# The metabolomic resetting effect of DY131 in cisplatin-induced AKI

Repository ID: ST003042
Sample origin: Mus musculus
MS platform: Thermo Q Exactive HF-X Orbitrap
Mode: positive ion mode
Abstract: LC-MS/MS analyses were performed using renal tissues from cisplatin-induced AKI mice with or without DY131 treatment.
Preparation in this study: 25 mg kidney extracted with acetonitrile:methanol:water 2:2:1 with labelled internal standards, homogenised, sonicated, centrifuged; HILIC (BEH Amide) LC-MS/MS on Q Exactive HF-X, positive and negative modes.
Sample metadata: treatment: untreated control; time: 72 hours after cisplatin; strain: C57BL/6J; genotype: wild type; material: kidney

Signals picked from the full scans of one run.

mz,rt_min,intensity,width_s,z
723.0,3.47,2.4e5,5,-
392.3,3.47,2.4e5,4,-
722.0,3.47,2.3e5,4,-
390.8,3.47,1.9e5,4,-
383.8,3.47,1.7e5,4,-
714.6,3.47,1.4e5,5,-
434.3,3.47,1.3e5,5,-
715.1,3.47,1.1e5,5,-
245.2,3.47,9.7e4,5,-
739.5,3.49,1.3e5,5,-
412.3,3.49,1.2e5,5,-
714.1,3.49,1.2e5,4,-
842.6,3.50,1.0e5,8,-
408.3,3.52,3.0e5,4,-
183.0,3.52,2.9e5,3,-
144.0,3.52,2.7e5,4,-
608.5,3.53,2.1e5,5,-
122.5,3.53,1.5e5,23,-
312.1,3.53,7.4e4,5,-
230.1,3.55,3.6e5,5,-
211.1,3.55,1.9e5,27,-
263.1,3.55,4.8e4,9,-
609.5,3.56,3.2e5,3,-
504.3,3.56,2.2e5,7,-
344.3,3.56,1.8e5,4,-
606.4,3.56,1.5e5,4,-
814.7,3.56,1.3e5,4,-
225.1,3.56,5.7e4,4,-
95.0,3.56,4.2e4,5,-
580.4,3.58,3.3e5,3,-
240.1,3.58,9.3e4,5,-
212.1,3.58,7.3e4,4,-
902.6,3.59,3.5e5,5,-
885.5,3.59,1.8e5,6,-
298.1,3.61,3.2e5,7,-
859.5,3.61,3.2e5,4,-
120.1,3.61,2.1e5,6,-
195.1,3.61,1.5e5,5,-
315.1,3.62,3.6e5,10,-
100.1,3.62,1.8e5,4,-
333.1,3.62,1.7e5,16,-
116.1,3.62,9.3e4,8,-
462.3,3.64,1.9e5,4,-
840.6,3.65,1.7e5,5,-
835.5,3.65,1.3e5,9,-
204.1,3.65,1.1e5,4,-
270.2,3.67,1.6e5,4,-
1019.7,3.68,3.0e5,4,-
337.3,3.68,2.1e5,4,-
444.4,3.70,2.7e5,5,-
479.3,3.70,1.2e5,8,-
790.6,3.71,3.7e5,5,-
577.5,3.71,1.9e5,6,-
604.5,3.73,1.7e5,7,-
132.1,3.73,1.3e5,12,-
594.3,3.73,1.2e5,4,-
245.2,3.73,8.2e4,5,-
185.0,3.73,6.0e4,12,-
762.5,3.74,2.3e5,5,1
341.3,3.76,3.3e5,5,-
87.1,3.76,3.0e5,12,-
760.5,3.76,2.3e5,6,-
88.1,3.76,1.0e5,22,-
464.3,3.76,1.0e5,4,-
339.3,3.77,1.9e5,4,-
793.6,3.77,5.5e4,5,-
504.3,3.79,3.2e5,4,-
414.3,3.79,2.5e5,4,-
173.1,3.79,5.3e4,9,-
234.2,3.79,2.7e4,7,-
272.1,3.81,9.9e4,9,-
254.1,3.81,9.4e4,5,-
201.0,3.81,5.2e4,5,-
195.0,3.81,3.8e4,7,-
255.1,3.81,3.1e4,5,-
162.1,3.81,3.1e4,7,-
313.3,3.82,3.4e5,5,1
113.1,3.82,1.5e5,12,-
436.3,3.82,1.3e5,4,-
412.3,3.82,1.2e5,4,-
163.1,3.82,8.1e4,10,-
256.3,3.82,6.8e4,6,-
134.0,3.82,6.0e4,7,-
223.1,3.84,1.7e5,12,-
452.3,3.84,1.6e5,4,-
171.1,3.84,1.5e5,65,-
135.6,3.84,7.9e4,6,-
322.2,3.84,4.3e4,7,-
339.1,3.84,1.7e4,6,-
120.1,3.85,2.7e5,6,-
267.1,3.85,6.6e4,5,-
109.1,3.85,3.8e4,6,-
227.2,3.85,3.7e4,9,-
207.1,3.85,3.3e4,8,-
334.1,3.85,2.6e4,6,-
117.1,3.85,2.5e4,5,-
440.3,3.87,2.4e5,4,-
388.3,3.87,9.8e4,4,-
310.2,3.87,8.4e4,8,-
248.2,3.87,6.5e4,5,-
386.3,3.87,5.7e4,5,-
235.1,3.87,2.6e4,5,-
175.1,3.88,2.3e5,5,-
83.1,3.88,2.1e5,13,-
167.0,3.88,8.7e4,14,-
225.0,3.88,5.5e4,9,-
139.1,3.88,4.7e4,5,-
177.1,3.90,1.4e5,11,-
384.3,3.90,9.3e4,4,-
140.1,3.90,8.4e4,10,-
183.1,3.90,8.4e4,25,-
217.2,3.90,5.1e4,5,-
253.2,3.90,4.5e4,9,-
252.2,3.90,4.5e4,6,-
155.1,3.91,3.4e5,16,-
84.1,3.91,3.2e5,49,-
214.1,3.91,3.1e5,28,-
166.1,3.91,2.9e5,20,-
174.1,3.91,5.7e4,5,-
256.3,3.91,5.7e4,4,-
170.1,3.93,2.0e5,4,-
292.1,3.93,1.5e5,13,-
379.1,3.94,1.5e5,5,-
188.1,3.94,1.1e5,4,-
422.1,3.96,1.8e5,5,-
180.1,3.96,9.3e4,9,-
95.1,3.96,5.7e4,20,-
72.8,3.96,5.7e4,7,-
332.1,3.97,3.1e5,12,-
782.6,3.97,2.5e5,8,-
703.6,3.97,2.2e5,7,-
758.6,3.97,2.1e5,8,-
309.0,3.97,1.1e5,11,-
184.1,3.97,9.9e4,11,-
199.1,3.97,9.2e4,12,-
187.1,3.97,6.4e4,70,-
818.6,3.97,6.4e4,6,-
200.1,3.97,6.3e4,18,-
80.0,3.97,6.1e4,20,-
408.1,3.99,1.3e5,6,-
268.1,4.00,1.8e5,23,-
199.1,4.02,3.6e5,6,-
169.1,4.02,2.6e5,39,-
575.1,4.02,1.5e5,10,-
274.2,4.02,1.2e5,3,-
124.1,4.02,1.1e5,48,-
265.1,4.02,7.1e4,20,-
101.1,4.03,2.1e5,62,-
252.1,4.03,9.8e4,5,-
211.1,4.03,8.9e4,7,-
194.2,4.03,7.3e4,61,-
115.1,4.03,6.8e4,48,-
234.2,4.03,2.7e4,8,-
102.1,4.05,3.0e5,60,-
160.1,4.05,2.4e5,4,-
83.1,4.05,2.0e5,51,-
177.1,4.05,1.2e5,21,-
288.2,4.05,9.2e4,21,-
276.2,4.05,6.5e4,9,-
225.2,4.05,5.2e4,11,-
328.2,4.05,3.4e4,19,-
837.5,4.05,2.1e4,5,-
140.1,4.06,1.0e5,18,-
243.2,4.06,3.2e4,6,-
74.1,4.08,3.4e4,13,-
314.1,4.09,4.3e4,6,-
341.2,4.09,3.7e4,4,-
108.1,4.11,8.0e4,43,-
126.1,4.13,2.4e5,25,-
536.2,4.13,2.5e4,19,-
239.0,4.13,2.0e4,7,-
142.1,4.14,2.5e5,30,-
200.1,4.14,2.4e5,10,-
272.1,4.14,9.2e4,29,-
198.1,4.14,8.8e4,5,-
135.6,4.14,5.0e4,19,-
175.0,4.16,1.4e5,7,-
419.3,4.16,2.0e4,14,-
191.0,4.17,1.1e5,6,-
252.2,4.17,6.0e4,12,-
133.1,4.17,4.9e4,23,-
337.1,4.17,1.9e4,10,-
217.1,4.17,1.6e4,9,-
806.6,4.19,2.4e5,4,-
199.1,4.19,1.7e5,12,-
202.1,4.19,7.4e4,5,-
524.4,4.19,6.0e4,4,-
145.1,4.19,5.9e4,9,-
286.1,4.19,4.6e4,6,-
135.0,4.19,4.4e4,10,-
235.1,4.19,3.7e4,29,-
219.1,4.19,2.5e4,10,-
190.0,4.20,3.5e5,4,-
792.6,4.20,2.4e5,6,-
287.1,4.20,8.2e4,6,-
256.3,4.20,6.8e4,35,-
925.5,4.20,6.3e4,5,-
220.1,4.20,5.9e4,9,-
215.1,4.20,5.8e4,6,-
325.1,4.20,3.4e4,6,-
